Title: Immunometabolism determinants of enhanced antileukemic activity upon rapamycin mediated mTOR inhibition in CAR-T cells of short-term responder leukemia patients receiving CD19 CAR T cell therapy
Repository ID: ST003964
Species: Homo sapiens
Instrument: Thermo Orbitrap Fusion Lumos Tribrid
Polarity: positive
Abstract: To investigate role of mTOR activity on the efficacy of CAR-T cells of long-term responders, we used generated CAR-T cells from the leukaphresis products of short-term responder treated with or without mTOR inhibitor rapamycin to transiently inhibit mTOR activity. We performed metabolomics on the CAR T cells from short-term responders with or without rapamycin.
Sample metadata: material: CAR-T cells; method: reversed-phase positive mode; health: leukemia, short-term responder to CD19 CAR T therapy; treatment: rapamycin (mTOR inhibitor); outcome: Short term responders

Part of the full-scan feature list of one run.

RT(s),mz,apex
751,390.2122,3.5e5
751,527.2461,3.4e5
752,557.2202,7.1e5
752,552.2654,5.5e5
752,313.2010,3.0e5
752,214.2529,1.3e6
752,304.2121,3.5e5
753,271.1904,6.0e5
753,444.2282,3.9e5
753,518.2646,2.8e5
754,258.2064,4.2e5
754,455.2642,2.7e5
755,239.1827,1.1e6
755,240.1960,5.3e5
755,288.2900,3.2e5
755,545.2573,2.7e5
756,271.2268,2.7e5
756,352.2183,2.7e5
756,295.1702,1.2e6
756,230.2480,9.3e5
756,151.1481,2.8e5
756,330.1912,2.7e5
758,297.1696,9.9e5
758,263.1641,9.1e5
758,591.2985,4.9e5
758,181.1588,4.1e5
758,149.0234,3.2e5
759,460.2235,3.4e5
760,256.1807,1.2e6
760,274.2014,4.0e5
760,395.1677,2.9e5
761,533.2567,5.8e5
761,483.3528,2.8e5
762,500.3792,1.7e6
762,192.1383,5.0e5
762,475.2516,3.0e5
762,362.1810,3.1e5
764,344.2430,8.6e5
764,393.1889,3.3e5
764,199.0965,2.8e5
765,291.1958,8.7e5
765,239.2007,4.9e5
765,237.1110,3.2e5
766,429.2481,5.3e5
766,451.2307,5.1e5
766,183.1745,3.9e5
766,165.1638,3.4e5
766,477.2302,2.8e5
766,404.2280,2.7e5
766,349.1988,1.5e6
766,211.1693,1.2e6
766,193.1587,9.7e5
766,411.2365,5.3e5
766,229.1800,4.5e5
766,428.2329,3.1e5
766,502.2693,2.8e5
767,301.0756,1.6e6
767,175.1482,8.0e5
767,302.2328,7.2e5
767,293.1093,6.5e5
767,557.1793,5.1e5
767,500.2543,2.8e5
768,257.1746,1.0e6
768,191.1431,4.1e5
768,203.1794,3.3e5
768,270.2062,3.3e5
768,387.3217,3.2e5
768,203.1430,3.3e5
768,422.2750,3.3e5
768,227.1644,2.9e5
768,237.1670,2.8e5
769,251.2006,1.7e6
769,587.3038,4.4e5
769,409.1836,3.0e5
769,302.3055,1.2e6
769,649.3404,3.5e5
770,343.1878,7.2e5
770,169.1223,4.2e5
770,498.3635,4.0e5
770,379.1728,3.9e5
771,575.3035,5.8e5
771,258.2792,3.6e5
771,483.2938,3.0e5
771,291.1585,3.3e5
771,388.2693,3.0e5
772,265.1797,6.7e5
772,258.1963,6.2e5
773,262.1778,1.6e6
773,223.1695,1.0e6
773,273.1880,9.0e5
773,585.2880,2.9e5
773,318.3002,2.9e5
773,365.1939,7.3e5
773,225.0607,5.1e5
773,272.1856,3.9e5
774,224.0634,5.9e5
774,248.0589,4.6e5
774,225.1964,4.4e5
774,300.2172,4.3e5
774,211.0963,2.9e5
774,349.1625,2.9e5
774,152.0473,2.8e5
774,284.1939,2.8e5
774,437.2147,5.1e5
774,313.1807,4.4e5
774,500.2541,3.1e5
775,343.2954,4.4e5
775,297.2063,4.2e5
776,225.1487,7.9e5
776,327.2165,5.7e5
776,272.2220,5.0e5
776,527.2830,3.0e5
776,254.2115,5.5e5
776,314.2326,2.8e5
779,279.2319,1.3e6
779,297.2427,1.1e6
779,333.2635,8.3e5
779,430.2798,4.3e5
779,315.2532,3.2e5
779,262.1650,3.2e5
780,413.2534,1.2e6
780,355.2456,1.2e6
780,435.2359,6.5e5
780,395.2423,5.8e5
780,339.2161,3.9e5
781,571.2721,2.8e5
781,558.4208,1.3e6
781,111.5218,3.3e5
781,290.1963,2.9e5
781,537.2670,2.9e5
782,330.1910,2.9e5
782,409.1622,1.8e6
782,432.2380,1.0e6
782,307.1532,6.2e5
782,304.3001,4.3e5
782,415.2323,3.5e5
782,305.1735,3.4e5
782,313.2011,3.3e5
783,249.1849,6.0e5
783,121.0648,3.8e5
783,330.2275,3.7e5
783,537.3043,3.1e5
784,265.1047,3.2e5
784,415.2116,6.7e5
784,412.3213,5.8e5
784,308.1919,5.1e5
785,485.2723,5.8e5
785,171.1380,3.7e5
785,253.2163,3.5e5
785,411.2730,3.2e5
785,359.1679,3.0e5
785,310.2092,2.9e5
785,185.1173,2.8e5
785,226.1228,7.3e5
785,559.3086,6.2e5
785,405.1719,5.0e5
785,631.3299,4.7e5
785,569.2931,4.2e5
785,316.2121,3.4e5
785,371.2790,3.2e5
785,502.2691,3.1e5
785,445.2412,3.0e5
785,453.1887,2.8e5
787,149.0233,1.2e6
787,633.3454,3.2e5
787,279.1208,3.1e5
787,449.1488,9.2e5
787,177.0548,7.6e5
787,495.2568,5.4e5
787,281.2111,5.2e5
787,321.2047,4.7e5
787,223.0964,4.5e5
787,217.1223,3.7e5
787,543.2777,3.0e5
787,265.2162,3.0e5
787,613.3563,2.9e5
787,475.2145,2.7e5
788,263.1640,1.1e6
788,432.2591,5.2e5
788,388.2330,3.9e5
788,221.1173,3.9e5
788,466.1753,3.5e5
788,153.1274,3.4e5
788,328.2484,3.0e5
788,464.2853,3.0e5
788,358.2586,2.9e5
788,418.2801,2.7e5
788,177.0911,2.7e5
789,399.2374,4.7e5
789,462.2700,3.1e5
789,283.2268,3.0e5
789,422.2749,2.7e5
789,277.1790,7.2e5
789,165.1274,3.4e5
789,145.1012,2.8e5
790,620.3643,2.9e5
790,812.6147,2.8e5
790,155.0703,2.8e5
790,242.2116,8.8e5
790,409.2204,8.5e5
